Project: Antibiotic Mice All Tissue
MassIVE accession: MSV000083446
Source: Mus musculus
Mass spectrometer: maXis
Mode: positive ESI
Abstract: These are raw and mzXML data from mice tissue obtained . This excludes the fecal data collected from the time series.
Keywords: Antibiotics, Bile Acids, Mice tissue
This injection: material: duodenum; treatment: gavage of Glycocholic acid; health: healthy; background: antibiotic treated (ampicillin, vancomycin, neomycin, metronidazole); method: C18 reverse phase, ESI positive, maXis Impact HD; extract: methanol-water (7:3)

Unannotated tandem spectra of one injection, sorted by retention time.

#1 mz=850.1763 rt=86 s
peaks = [(229.1525,100),(231.1690,15),(230.1563,13)]

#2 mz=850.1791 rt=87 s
peaks = [(229.1536,100),(231.1678,15),(230.1574,14),(622.0377,3)]

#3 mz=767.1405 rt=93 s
peaks = [(622.0269,100),(146.1170,21),(623.0345,17),(192.0703,5),(621.9519,5),(187.1089,5),(764.3300,4),(86.0993,4),(429.1983,4),(282.1361,3),(716.3153,3),(311.1583,3),(243.1341,3)]

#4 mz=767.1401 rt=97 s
peaks = [(622.0282,100),(623.0352,13),(146.1145,12),(621.9374,9),(624.0369,4)]

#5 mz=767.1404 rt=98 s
peaks = [(622.0243,100),(623.0278,19),(146.1181,12),(147.1194,3)]

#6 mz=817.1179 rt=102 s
peaks = [(622.0269,100),(196.0953,57),(179.0685,34),(136.0758,23),(310.1276,14),(623.0307,10),(137.0608,5),(197.1032,4),(147.0429,4),(198.0909,4)]

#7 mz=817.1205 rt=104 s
peaks = [(196.0981,100),(179.0698,85),(622.0278,70),(136.0741,40),(621.9641,31),(622.1075,28),(623.0438,24),(179.0956,19),(310.1364,15),(621.8896,12),(197.1016,10),(622.2505,9),(137.0808,9),(622.9607,9)]

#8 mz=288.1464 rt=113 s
peaks = [(136.0620,100),(112.0491,58),(137.0632,10),(95.0261,9),(129.1020,8),(113.0519,8),(97.0268,7),(158.0934,7),(173.1297,7),(116.0645,5),(143.1187,5),(175.1168,5),(119.0339,5),(110.0723,5)]

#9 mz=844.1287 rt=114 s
peaks = [(622.0339,100),(223.1028,13),(623.0232,13),(166.0860,11),(624.0334,5),(177.0928,4),(223.0713,3),(120.0728,3),(166.0495,3),(841.4164,3)]

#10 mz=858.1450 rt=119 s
peaks = [(622.0299,100),(237.1249,57),(166.0854,40),(623.0319,19),(238.1292,7),(164.0744,5),(191.1207,5),(167.0906,3)]

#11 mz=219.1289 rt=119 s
peaks = [(110.0713,100),(156.0752,32),(111.0746,14),(95.0594,7),(93.0450,6),(86.0964,4),(157.0824,3)]

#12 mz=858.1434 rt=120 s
peaks = [(622.0302,100),(237.1225,54),(166.0857,29),(623.0264,11),(191.1207,8),(238.1302,6),(167.0914,5),(624.0314,5),(219.1080,4),(233.1467,4),(237.0897,4),(164.0694,4),(621.8841,3)]

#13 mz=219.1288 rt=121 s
peaks = [(110.0717,100),(156.0764,55),(111.0751,14),(83.0605,7),(157.0799,6),(95.0590,6),(162.1031,5),(86.0956,4)]

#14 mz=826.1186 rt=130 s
peaks = [(622.0295,100),(188.0707,52),(205.0966,19),(623.0344,15),(189.0732,7),(621.9319,4)]

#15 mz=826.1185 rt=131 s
peaks = [(622.0223,100),(188.0678,50),(205.0937,19),(623.0196,15),(189.0706,6)]

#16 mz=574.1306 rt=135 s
peaks = [(136.0612,100),(187.1093,14),(97.0256,11),(244.1612,10),(147.0729,10),(188.0709,8),(201.1213,7),(227.0607,6),(205.0601,6),(171.1124,5),(226.1102,5),(137.0601,5),(217.0813,5),(157.1340,4)]

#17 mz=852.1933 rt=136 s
peaks = [(231.1685,100),(622.0312,37),(229.1524,20),(232.1763,7),(132.0981,5),(623.0272,5),(234.0738,4),(185.1582,4),(230.1502,4),(231.1202,4),(112.0510,3)]

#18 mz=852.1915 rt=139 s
peaks = [(231.1685,100),(622.0244,55),(229.1487,23),(232.1711,9),(623.0219,7),(621.9557,6),(462.0932,5),(116.0687,4),(185.1621,4),(227.1086,4),(203.1697,3),(253.0604,3),(261.1457,3),(230.1476,3)]

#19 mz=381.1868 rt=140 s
peaks = [(252.0711,100),(162.0774,60),(188.0564,51),(192.0505,49),(234.0596,32),(136.0617,29),(206.0673,21),(148.0607,11),(102.0548,7),(120.0815,6),(216.0499,4),(173.1251,3)]

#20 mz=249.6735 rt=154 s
peaks = [(175.1183,100),(86.0974,33),(146.0933,26),(110.0695,25),(116.0723,22),(130.0925,20),(120.0829,19),(158.0863,19),(140.0801,12),(98.0591,11),(115.0890,10),(195.1111,10),(183.0975,9),(176.1200,9)]

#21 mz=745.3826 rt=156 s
peaks = [(745.3875,100),(187.1033,18),(258.1098,17),(215.1351,15),(136.0605,14),(329.1445,13),(175.1164,12),(729.3372,11),(203.1001,11),(742.3796,11),(129.0991,10),(234.1507,10),(518.2523,10),(340.1536,9)]

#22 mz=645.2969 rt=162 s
peaks = [(253.1274,100),(642.2495,97),(643.2520,56),(254.1316,20),(156.0760,20),(235.1161,19),(213.0864,18),(372.1666,14),(244.1275,13),(501.2101,12),(276.1180,11),(258.1073,11),(326.1681,10),(645.3038,8)]

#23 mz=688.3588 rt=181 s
peaks = [(243.1066,100),(314.1789,94),(229.1521,77),(688.3609,76),(342.1740,55),(244.1281,49),(215.1397,48),(216.0943,45),(456.2192,42),(541.3103,42),(357.1687,40),(428.2174,39),(371.1994,36),(257.1594,36)]

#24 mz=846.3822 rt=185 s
peaks = [(658.2711,100),(587.2330,75),(315.1336,65),(771.3633,58),(245.0802,54),(846.3813,47),(772.3560,40),(428.2173,40),(343.1605,37),(258.1105,28),(460.2086,26),(344.1452,25),(458.1820,25),(640.2587,23)]

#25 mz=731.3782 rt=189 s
peaks = [(215.1409,100),(230.1125,57),(274.1035,50),(398.2086,34),(516.2356,30),(244.1328,29),(387.1931,27),(326.1734,18),(229.1514,18),(731.3690,18),(136.0745,17),(187.1080,17),(243.1378,17),(474.2747,17)]

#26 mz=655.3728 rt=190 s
peaks = [(229.0926,100),(183.1487,79),(211.1432,69),(399.2572,57),(314.1705,51),(239.1125,42),(199.1052,42),(257.1220,30),(342.1723,28),(146.0881,20),(240.0999,19),(337.1555,18),(189.1206,17),(450.2329,16)]

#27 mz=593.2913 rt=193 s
peaks = [(279.1343,100),(201.1226,94),(215.1373,79),(173.1248,79),(228.1355,65),(229.1507,65),(233.1645,51),(259.0963,42),(120.0776,41),(216.0944,40),(147.0750,36),(187.0691,36),(174.1278,35),(217.0821,34)]

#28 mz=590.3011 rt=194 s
peaks = [(215.1376,100),(201.1220,92),(173.1272,79),(229.1518,66),(243.1318,44),(228.1311,39),(187.1442,37),(200.1397,35),(229.1208,35),(216.1185,30),(183.1100,24),(259.0916,24),(230.1367,23),(197.1278,21)]

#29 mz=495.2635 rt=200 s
peaks = [(493.2802,100),(147.0754,100),(187.1043,93),(173.1254,85),(215.1388,82),(201.1243,70),(120.0791,61),(129.0999,55),(187.1445,50),(136.0721,47),(173.0993,45),(272.1682,45),(244.1309,43),(294.1428,43)]

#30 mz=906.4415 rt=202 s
peaks = [(906.4411,100),(787.3795,25),(674.3066,24),(545.2591,20),(656.2932,16),(769.3845,13),(527.2411,12),(888.4374,12),(675.3050,11),(587.2745,10),(416.1735,10),(788.3830,10),(638.2802,9),(770.3748,9)]
